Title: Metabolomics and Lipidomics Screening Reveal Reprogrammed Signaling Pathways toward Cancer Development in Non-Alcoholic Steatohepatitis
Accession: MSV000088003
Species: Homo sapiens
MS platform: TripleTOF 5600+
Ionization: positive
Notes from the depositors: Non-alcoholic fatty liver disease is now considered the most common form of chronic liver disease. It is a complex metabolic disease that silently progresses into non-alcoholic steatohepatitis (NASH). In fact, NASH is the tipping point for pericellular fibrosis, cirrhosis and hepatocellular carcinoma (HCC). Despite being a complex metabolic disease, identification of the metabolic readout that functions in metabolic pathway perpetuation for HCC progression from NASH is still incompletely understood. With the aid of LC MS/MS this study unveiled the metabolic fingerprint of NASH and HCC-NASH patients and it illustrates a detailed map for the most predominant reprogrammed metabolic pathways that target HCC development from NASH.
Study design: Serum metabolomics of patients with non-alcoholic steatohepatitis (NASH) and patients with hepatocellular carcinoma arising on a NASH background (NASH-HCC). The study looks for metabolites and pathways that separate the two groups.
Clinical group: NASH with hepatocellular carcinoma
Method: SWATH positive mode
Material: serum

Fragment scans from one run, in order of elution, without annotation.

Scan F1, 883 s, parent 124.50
53.039 (7), 55.055 (5), 56.051 (7), 57.070 (8), 58.066 (71), 59.049 (44), 59.072 (30), 60.048 (8), 61.063 (5), 65.040 (27), 66.042 (9), 69.070 (11), 70.066 (4), 72.081 (19), 73.065 (27), 77.038 (20), 78.037 (6), 79.056 (10), 84.962 (14), 91.055 (15), 92.052 (7), 93.055 (9), 95.079 (5), 100.114 (7), 107.081 (4), 108.081 (17), 109.012 (6), 110.071 (4), 114.090 (12), 116.067 (6), 117.059 (6), 118.057 (8), 118.086 (100), 119.080 (15), 121.028 (22), 121.084 (7)

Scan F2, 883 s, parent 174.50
55.054 (19), 65.038 (21), 73.063 (19), 83.086 (18), 84.957 (20), 89.060 (19), 93.065 (32), 103.037 (18), 105.072 (22), 107.051 (23), 109.063 (19), 115.055 (43), 121.028 (19), 130.068 (18), 132.078 (24), 135.042 (39), 135.095 (20), 135.113 (19), 141.959 (33), 143.072 (22), 145.070 (25), 149.024 (91), 149.116 (27), 152.061 (28), 152.143 (20), 153.118 (20), 157.079 (29), 158.099 (21), 158.153 (100), 159.162 (27), 161.098 (35), 162.114 (20), 163.039 (38), 166.084 (21), 170.088 (34), 171.149 (23)

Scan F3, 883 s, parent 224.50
55.055 (12), 57.071 (8), 69.071 (10), 77.039 (9), 81.069 (8), 91.054 (7), 93.072 (9), 95.087 (11), 109.101 (9), 121.103 (9), 133.102 (11), 135.043 (14), 139.039 (10), 141.002 (7), 145.103 (13), 146.082 (7), 149.025 (39), 153.056 (19), 157.097 (11), 158.028 (10), 159.065 (13), 161.096 (18), 165.056 (14), 175.151 (14), 191.138 (12), 193.076 (8), 193.167 (7), 205.159 (44), 206.165 (12), 208.171 (12), 209.118 (100), 217.111 (20), 219.174 (13), 220.187 (19), 221.119 (10), 222.110 (11)

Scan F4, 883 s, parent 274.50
121.028 (4), 135.044 (8), 139.039 (10), 149.023 (70), 150.027 (10), 153.055 (13), 209.116 (100), 210.120 (24), 251.128 (26), 252.133 (5), 254.248 (12), 256.298 (8)

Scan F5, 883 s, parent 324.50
95.084 (8), 113.059 (11), 121.098 (9), 123.117 (8), 133.095 (9), 137.130 (8), 145.099 (9), 157.102 (9), 177.124 (9), 185.121 (10), 203.108 (9), 209.116 (11), 255.197 (8), 261.220 (11), 267.188 (11), 275.195 (11), 277.214 (22), 279.229 (100), 280.236 (20), 285.194 (8), 293.212 (10), 295.226 (16), 297.241 (17), 299.141 (7), 300.326 (8), 301.131 (9), 305.173 (9), 307.089 (15), 309.208 (16), 311.169 (8), 312.319 (21), 313.247 (8), 314.134 (9), 314.341 (42), 315.353 (9), 319.287 (9)

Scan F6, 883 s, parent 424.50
76.039 (8), 105.069 (37), 121.065 (27), 129.055 (5), 147.065 (9), 149.132 (4), 175.148 (4), 213.163 (6), 267.124 (14), 323.275 (29), 324.278 (6), 339.270 (7), 341.284 (20), 342.289 (6), 387.180 (54), 388.181 (22), 389.188 (5), 395.274 (4), 404.206 (5), 409.164 (39), 410.168 (15), 411.248 (4), 413.273 (5), 414.301 (37), 415.306 (11), 416.317 (100), 417.319 (34), 418.321 (7)

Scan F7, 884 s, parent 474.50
147.068 (17), 207.036 (19), 221.085 (16), 281.247 (24), 297.126 (15), 323.275 (20), 339.272 (17), 341.018 (49), 342.019 (20), 369.115 (15), 409.261 (21), 413.305 (19), 414.300 (100), 415.306 (57), 416.309 (49), 417.318 (17), 429.084 (30), 430.088 (22), 432.311 (25), 433.311 (20), 442.337 (19), 445.127 (33), 446.120 (17), 450.314 (19), 451.318 (15), 453.231 (15), 454.265 (96), 455.276 (38), 456.265 (16), 460.188 (15), 465.278 (26), 466.300 (98), 467.302 (49), 469.260 (39), 470.266 (28), 472.299 (70)

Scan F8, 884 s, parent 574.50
180.100 (100), 181.104 (19), 301.154 (5), 303.170 (73), 304.170 (18), 305.185 (52), 306.187 (11), 351.284 (5), 446.170 (9), 468.243 (9), 470.259 (11), 528.175 (8), 546.190 (9), 551.249 (6), 555.286 (4), 561.233 (5), 564.194 (4), 565.246 (4), 569.311 (4)

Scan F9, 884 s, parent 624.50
299.138 (26), 313.152 (24), 315.167 (38), 329.126 (49), 331.141 (85), 332.145 (21), 333.142 (12), 341.128 (50), 342.130 (13), 343.141 (84), 344.141 (24), 355.067 (23), 377.306 (11), 395.312 (13), 397.083 (12), 484.125 (15), 601.168 (12), 601.300 (36), 602.148 (67), 602.315 (12), 603.149 (32), 604.161 (14), 610.183 (36), 611.182 (22), 611.255 (12), 612.173 (23), 613.182 (11), 613.301 (33), 613.395 (11), 615.313 (36), 616.309 (13), 617.324 (92), 618.270 (17), 618.333 (28), 619.343 (100), 620.351 (38)

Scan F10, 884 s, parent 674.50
254.247 (17), 272.257 (19), 309.319 (11), 329.156 (12), 409.164 (23), 429.086 (15), 429.308 (13), 467.325 (18), 605.345 (13), 628.163 (15), 651.220 (23), 651.348 (100), 652.352 (32), 653.310 (54), 654.252 (16), 655.219 (16), 655.300 (20), 656.357 (10), 657.285 (22), 657.350 (15), 658.299 (53), 659.300 (25), 659.364 (11), 660.327 (13), 660.401 (12), 661.317 (13), 663.254 (11), 664.317 (15), 665.323 (20), 667.239 (12), 668.223 (12), 669.241 (24), 671.248 (27), 671.347 (17), 672.220 (12), 672.345 (12)

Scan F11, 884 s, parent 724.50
120.079 (21), 409.166 (30), 425.132 (31), 497.346 (24), 511.362 (21), 527.292 (21), 684.160 (24), 701.197 (82), 701.358 (40), 701.544 (28), 702.188 (38), 703.326 (100), 704.189 (31), 704.325 (44), 705.330 (21), 705.465 (21), 706.350 (32), 706.418 (23), 707.380 (34), 708.412 (52), 709.355 (46), 709.428 (26), 710.426 (29), 711.212 (22), 711.310 (21), 713.370 (21), 715.318 (65), 716.173 (54), 716.303 (32), 717.219 (59), 717.348 (84), 718.332 (37), 719.223 (21), 719.404 (38), 720.349 (42), 722.412 (21)

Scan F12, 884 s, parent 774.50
120.081 (87), 136.077 (49), 409.163 (100), 416.212 (52), 425.135 (55), 463.256 (35), 697.139 (36), 751.348 (60), 753.215 (41), 754.418 (79), 755.395 (43), 757.362 (77), 758.193 (45), 758.252 (38), 758.516 (41), 758.571 (93), 759.224 (40), 759.385 (64), 759.561 (47), 760.251 (42), 760.410 (40), 761.234 (42), 761.326 (46), 761.363 (38), 762.050 (41), 763.380 (57), 765.804 (55), 767.431 (53), 768.412 (38), 768.501 (57), 769.482 (47), 770.502 (53), 771.290 (57)

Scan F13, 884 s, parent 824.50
86.095 (17), 120.080 (42), 136.076 (27), 159.092 (17), 248.123 (19), 399.183 (20), 416.216 (35), 425.137 (100), 426.136 (18), 427.144 (15), 440.219 (14), 574.227 (15), 589.410 (15), 657.278 (16), 702.343 (23), 785.383 (16), 803.283 (18), 804.425 (25), 805.377 (17), 806.983 (16), 812.353 (16), 813.335 (16), 814.467 (17), 817.459 (26), 818.496 (25), 820.432 (19), 821.448 (14)

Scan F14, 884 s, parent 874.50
86.095 (34), 120.081 (81), 136.075 (57), 147.075 (34), 159.090 (24), 248.123 (33), 270.147 (26), 398.193 (33), 416.214 (100), 416.319 (51), 417.211 (26), 684.352 (30), 702.343 (54), 711.847 (29), 763.404 (32), 775.445 (25), 817.454 (26), 846.075 (24), 846.529 (26), 850.755 (27), 852.482 (45), 853.409 (29), 854.319 (25), 856.581 (25), 857.559 (28), 858.936 (29), 860.474 (34), 865.038 (28), 867.309 (29), 867.650 (25), 868.086 (25), 868.646 (26), 869.387 (24), 874.494 (35)

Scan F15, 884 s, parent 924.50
86.095 (16), 120.080 (67), 129.101 (25), 130.051 (13), 136.075 (51), 147.076 (20), 230.114 (14), 248.125 (34), 270.146 (14), 288.155 (20), 398.202 (43), 416.215 (100), 416.316 (22), 417.220 (23), 544.278 (16), 556.275 (19), 628.324 (15), 645.332 (16), 684.330 (15), 702.347 (45), 815.429 (28), 908.507 (17), 908.842 (13), 912.494 (21), 913.351 (20), 915.182 (15), 915.624 (13), 919.809 (14), 920.386 (21), 921.162 (15), 921.491 (14), 922.098 (19), 922.471 (25)

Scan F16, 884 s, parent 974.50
120.080 (45), 136.075 (33), 147.076 (27), 248.126 (30), 270.142 (17), 288.156 (34), 398.202 (27), 416.214 (100), 416.317 (15), 417.217 (25), 544.275 (18), 556.271 (22), 574.285 (21), 684.324 (15), 702.338 (54), 703.343 (23), 815.416 (25), 944.477 (18), 956.192 (14), 959.396 (14), 961.488 (14), 961.952 (14), 963.557 (15), 966.165 (15), 966.541 (14), 967.597 (26), 967.870 (15), 968.506 (26), 970.233 (14), 970.471 (16), 970.678 (15), 970.803 (20), 970.931 (17), 972.144 (18), 972.354 (15), 972.518 (23)

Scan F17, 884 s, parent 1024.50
120.079 (32), 136.076 (27), 147.076 (25), 248.124 (30), 270.145 (19), 288.155 (34), 398.193 (21), 416.214 (100), 417.218 (23), 544.263 (18), 556.266 (22), 645.320 (19), 684.329 (18), 702.342 (61), 703.341 (25), 815.423 (15), 816.424 (15), 944.468 (15), 1001.550 (17), 1006.548 (14), 1006.696 (14), 1007.380 (14), 1008.583 (15), 1009.555 (15), 1016.184 (15), 1017.863 (15), 1018.037 (17), 1020.529 (23), 1022.980 (28)

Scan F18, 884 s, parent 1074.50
120.079 (20), 136.076 (17), 147.075 (17), 248.126 (26), 270.144 (18), 288.156 (30), 398.197 (16), 416.212 (100), 417.217 (27), 556.271 (17), 574.275 (15), 645.320 (15), 684.320 (14), 702.339 (50), 703.340 (20), 815.428 (15), 944.464 (20), 1060.623 (16), 1060.949 (16)

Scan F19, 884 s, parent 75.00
53.002 (19), 53.037 (6), 55.055 (4), 58.068 (4), 59.049 (100), 60.043 (7), 60.085 (9), 61.034 (16), 69.045 (11), 70.066 (5), 72.082 (6)

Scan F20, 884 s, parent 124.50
55.054 (15), 57.070 (8), 58.065 (85), 59.048 (60), 59.072 (21), 61.066 (8), 65.039 (20), 67.051 (14), 69.069 (10), 70.065 (20), 71.046 (18), 72.079 (10), 73.064 (19), 74.063 (9), 77.037 (26), 79.039 (9), 79.055 (14), 80.054 (7), 81.068 (13), 84.960 (7), 91.053 (16), 93.054 (16), 100.073 (8), 105.050 (10), 107.068 (22), 108.077 (8), 109.015 (16), 109.076 (8), 110.058 (7), 111.074 (8), 114.090 (16), 118.084 (100), 119.085 (10), 120.076 (22), 121.026 (22), 122.096 (27)

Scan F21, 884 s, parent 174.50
55.054 (14), 57.070 (13), 73.066 (20), 84.961 (20), 95.088 (20), 97.967 (12), 105.070 (17), 107.051 (17), 107.084 (14), 112.894 (16), 120.047 (12), 120.083 (15), 121.032 (17), 123.045 (12), 123.083 (15), 130.068 (31), 133.065 (37), 135.045 (24), 135.097 (15), 137.098 (13), 141.068 (15), 145.069 (23), 149.023 (53), 150.028 (15), 155.106 (16), 156.088 (14), 158.103 (13), 158.155 (100), 159.158 (16), 161.099 (14), 162.112 (21), 163.043 (23), 163.123 (16), 165.063 (30), 170.098 (45), 171.149 (26)

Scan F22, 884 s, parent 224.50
55.055 (7), 67.054 (9), 77.039 (8), 79.055 (7), 81.071 (9), 93.069 (8), 95.087 (7), 109.100 (6), 117.072 (7), 121.031 (6), 121.065 (6), 135.046 (14), 139.040 (10), 141.002 (7), 143.088 (6), 145.099 (7), 149.024 (25), 153.057 (24), 158.027 (9), 159.068 (10), 161.096 (15), 165.057 (9), 175.152 (6), 191.113 (8), 193.161 (7), 203.126 (10), 205.159 (34), 207.167 (8), 208.130 (6), 209.118 (100), 210.121 (7), 211.128 (7), 217.110 (7), 219.176 (6), 220.182 (20), 222.112 (7)

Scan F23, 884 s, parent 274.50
135.044 (7), 139.037 (7), 149.022 (67), 150.025 (6), 153.053 (11), 209.116 (100), 210.119 (16), 251.125 (24), 252.129 (4), 254.246 (11), 256.296 (5)

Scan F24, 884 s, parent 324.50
81.069 (10), 95.084 (11), 109.099 (10), 121.099 (12), 133.101 (12), 155.102 (12), 157.098 (10), 199.164 (9), 207.120 (12), 209.120 (23), 215.184 (9), 261.217 (12), 267.192 (16), 269.207 (10), 275.200 (9), 277.218 (29), 278.214 (14), 279.231 (100), 280.235 (18), 283.191 (12), 285.187 (14), 289.210 (11), 293.207 (10), 295.225 (17), 297.241 (21), 301.136 (13), 303.209 (11), 305.169 (10), 309.109 (18), 311.215 (13), 312.326 (24), 313.155 (13), 314.264 (11), 314.339 (50), 315.353 (12), 318.289 (15)

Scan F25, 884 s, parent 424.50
76.039 (13), 105.070 (33), 121.065 (25), 129.053 (8), 133.098 (5), 145.103 (4), 147.065 (8), 161.134 (6), 187.148 (5), 213.164 (7), 215.178 (7), 227.180 (5), 229.194 (6), 241.194 (5), 267.122 (16), 323.274 (32), 324.277 (10), 329.240 (4), 339.267 (8), 341.283 (27), 342.292 (4), 387.179 (47), 388.181 (17), 409.164 (42), 410.169 (10), 411.261 (5), 414.299 (37), 415.300 (15), 416.315 (100), 417.320 (37), 418.319 (8), 419.223 (4)

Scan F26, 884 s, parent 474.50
147.067 (15), 221.083 (22), 263.241 (16), 281.247 (45), 299.257 (26), 321.246 (18), 341.018 (31), 342.019 (20), 414.301 (62), 415.308 (45), 416.313 (77), 417.328 (22), 422.037 (15), 429.085 (43), 432.314 (21), 433.304 (14), 445.120 (43), 450.318 (26), 451.216 (19), 453.235 (32), 454.273 (100), 455.266 (53), 456.276 (19), 457.271 (36), 460.175 (14), 463.247 (19), 464.285 (20), 465.258 (29), 466.031 (16), 466.298 (85), 467.218 (16), 467.297 (37), 469.248 (32), 470.266 (20), 471.254 (20), 472.302 (51)

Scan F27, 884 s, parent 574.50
174.886 (5), 180.100 (100), 181.104 (15), 301.152 (5), 303.169 (66), 304.172 (16), 305.185 (59), 306.190 (10), 351.285 (5), 387.312 (4), 446.164 (10), 454.269 (5), 468.247 (13), 470.263 (11), 504.178 (4), 528.177 (5), 546.185 (7), 551.252 (5), 553.249 (4), 557.297 (8), 558.397 (5), 559.341 (4), 560.352 (4), 563.327 (4), 569.263 (7)

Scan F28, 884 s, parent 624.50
202.085 (15), 299.140 (42), 313.153 (27), 315.169 (41), 327.170 (14), 329.128 (64), 330.134 (14), 331.142 (93), 332.144 (27), 341.127 (52), 343.140 (100), 344.144 (27), 355.067 (34), 377.301 (16), 397.082 (12), 444.306 (13), 484.122 (21), 559.364 (13), 601.175 (12), 601.289 (33), 602.152 (67), 602.316 (13), 603.146 (26), 603.251 (12), 610.178 (53), 611.178 (49), 611.294 (14), 612.181 (26), 613.299 (41), 615.305 (38), 616.321 (21), 617.327 (80), 618.322 (40), 619.340 (84), 620.350 (41), 621.335 (17)

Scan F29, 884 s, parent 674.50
254.246 (12), 272.256 (13), 295.296 (12), 409.167 (14), 429.090 (17), 483.128 (11), 485.340 (12), 597.359 (11), 651.345 (100), 652.220 (10), 652.360 (30), 653.256 (20), 653.353 (20), 655.295 (19), 656.253 (10), 656.368 (11), 657.213 (22), 657.311 (20), 658.299 (40), 659.294 (31), 659.416 (11), 660.247 (32), 663.282 (14), 663.336 (16), 665.328 (27), 667.233 (11), 667.316 (14), 669.237 (16), 670.209 (12), 671.250 (35), 672.344 (10)

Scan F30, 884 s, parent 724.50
391.258 (15), 497.106 (23), 497.338 (19), 527.294 (15), 541.300 (19), 553.308 (18), 554.316 (19), 585.139 (15), 701.204 (56), 701.368 (30), 702.209 (46), 702.353 (17), 703.217 (26), 703.331 (100), 704.352 (21), 704.398 (16), 705.351 (31), 708.107 (20), 708.404 (37), 709.416 (21), 710.436 (18), 711.200 (17), 711.433 (22), 712.263 (19), 713.344 (35), 715.326 (51), 716.184 (29), 716.353 (19), 717.213 (52), 717.336 (59), 718.213 (41), 718.330 (31), 719.355 (29), 720.336 (15), 721.333 (21), 722.396 (39)

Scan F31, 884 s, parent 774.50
86.096 (39), 120.078 (100), 136.072 (49), 184.071 (65), 409.158 (67), 416.211 (59), 417.211 (40), 543.379 (44), 702.341 (48), 751.378 (51), 752.394 (53), 753.489 (60), 754.353 (39), 756.448 (45), 758.222 (69), 758.573 (79), 759.227 (59), 759.336 (48), 759.569 (48), 760.057 (66), 760.226 (86), 761.204 (57), 761.407 (46), 762.052 (41), 763.267 (43), 763.388 (99), 766.388 (66), 769.335 (54), 771.102 (52), 772.379 (47)

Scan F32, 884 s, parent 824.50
86.096 (41), 120.081 (85), 136.074 (56), 159.094 (26), 398.194 (33), 416.210 (73), 417.203 (29), 425.128 (100), 684.339 (36), 702.340 (56), 775.343 (23), 783.943 (31), 797.403 (28), 801.350 (44), 803.337 (25), 804.558 (25), 806.409 (36), 809.366 (33), 811.418 (32), 812.393 (24), 813.689 (23), 814.454 (29), 815.299 (26), 815.454 (23), 816.414 (53), 817.357 (24), 818.483 (39), 819.394 (40), 820.515 (30), 821.014 (36), 822.108 (25), 822.405 (28)

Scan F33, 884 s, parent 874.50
86.097 (36), 120.082 (100), 130.052 (23), 136.076 (60), 147.075 (27), 159.097 (25), 248.126 (32), 270.147 (24), 398.192 (35), 416.215 (94), 416.311 (53), 425.134 (25), 574.281 (23), 661.351 (22), 685.327 (30), 702.339 (30), 703.351 (32), 796.399 (24), 816.427 (23), 822.540 (27), 854.438 (26), 857.540 (22), 858.616 (25), 859.803 (23), 860.361 (28), 861.411 (22), 866.999 (36), 867.478 (23), 867.650 (31), 868.660 (38), 869.493 (27)

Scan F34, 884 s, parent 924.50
120.082 (67), 136.077 (54), 147.078 (23), 248.127 (41), 270.148 (26), 288.157 (37), 398.202 (24), 416.219 (100), 416.315 (30), 544.269 (23), 556.264 (24), 645.314 (25), 684.340 (34), 685.335 (21), 702.347 (63), 712.370 (21), 740.338 (28), 815.430 (29), 867.645 (38), 900.354 (21), 905.960 (34), 906.301 (23), 908.192 (32), 909.280 (21), 911.143 (29), 911.923 (26), 913.275 (22), 915.438 (24), 915.713 (21), 916.464 (25), 917.667 (27), 918.831 (28), 919.853 (24), 920.055 (25), 921.458 (23), 922.014 (25)

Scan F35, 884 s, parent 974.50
86.097 (21), 120.081 (48), 136.077 (32), 147.076 (30), 248.124 (37), 270.146 (19), 288.155 (38), 398.206 (28), 416.215 (100), 416.317 (22), 417.221 (27), 544.274 (17), 556.276 (22), 574.286 (21), 684.333 (27), 702.340 (58), 703.345 (23), 960.870 (15), 961.616 (16), 963.897 (15), 965.505 (27), 966.027 (17), 966.371 (24), 966.595 (17), 967.353 (15), 967.507 (24), 968.421 (25), 969.008 (16), 970.006 (17), 970.243 (20), 970.691 (16), 970.833 (15), 971.015 (15), 971.834 (18), 972.065 (34), 972.486 (19)

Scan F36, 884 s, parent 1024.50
120.081 (27), 136.076 (28), 147.076 (19), 248.124 (32), 270.143 (21), 288.157 (31), 398.203 (24), 416.215 (100), 417.216 (28), 556.272 (22), 645.320 (16), 702.346 (57), 703.346 (15), 816.420 (18), 1003.854 (17), 1005.383 (15), 1008.345 (14), 1009.489 (15), 1015.358 (16), 1016.834 (18), 1019.334 (14), 1019.565 (19), 1020.613 (27)

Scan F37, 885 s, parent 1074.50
120.079 (21), 136.074 (17), 147.074 (21), 248.125 (29), 270.142 (17), 288.155 (38), 398.197 (15), 416.215 (100), 416.318 (14), 417.214 (27), 454.270 (16), 556.271 (15), 574.280 (14), 684.328 (15), 702.342 (51), 703.341 (21), 1051.050 (15), 1054.386 (16), 1059.815 (16)

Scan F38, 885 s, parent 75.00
53.002 (16), 53.038 (11), 55.052 (4), 56.050 (6), 57.067 (9), 59.049 (100), 60.050 (10), 61.034 (34), 69.041 (10), 70.064 (9)

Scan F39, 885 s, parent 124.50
51.024 (5), 55.055 (6), 57.035 (5), 58.030 (5), 58.065 (48), 59.049 (37), 59.074 (23), 60.048 (7), 61.028 (6), 65.038 (15), 70.067 (7), 72.080 (9), 73.065 (15), 77.038 (13), 79.054 (7), 80.039 (10), 89.062 (6), 91.055 (8), 92.053 (5), 93.063 (12), 100.076 (5), 103.955 (4), 105.073 (4), 106.069 (8), 107.056 (6), 108.079 (8), 109.009 (5), 109.086 (10), 110.007 (8), 111.078 (11), 114.094 (8), 118.086 (100), 120.079 (7), 121.028 (21), 122.091 (19)

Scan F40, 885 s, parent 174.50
73.064 (37), 79.054 (17), 81.072 (20), 84.961 (28), 91.054 (18), 93.070 (23), 102.092 (20), 105.069 (19), 107.050 (22), 123.045 (24), 130.070 (32), 131.081 (24), 133.100 (18), 135.044 (31), 135.099 (44), 141.075 (18), 142.073 (16), 145.066 (25), 149.022 (100), 150.026 (20), 151.111 (22), 152.139 (20), 156.093 (16), 158.155 (83), 159.090 (24), 159.159 (19), 161.099 (35), 162.038 (16), 163.037 (46), 163.125 (35), 169.078 (27), 170.098 (17), 171.104 (18), 171.145 (17), 172.104 (17), 172.165 (22)
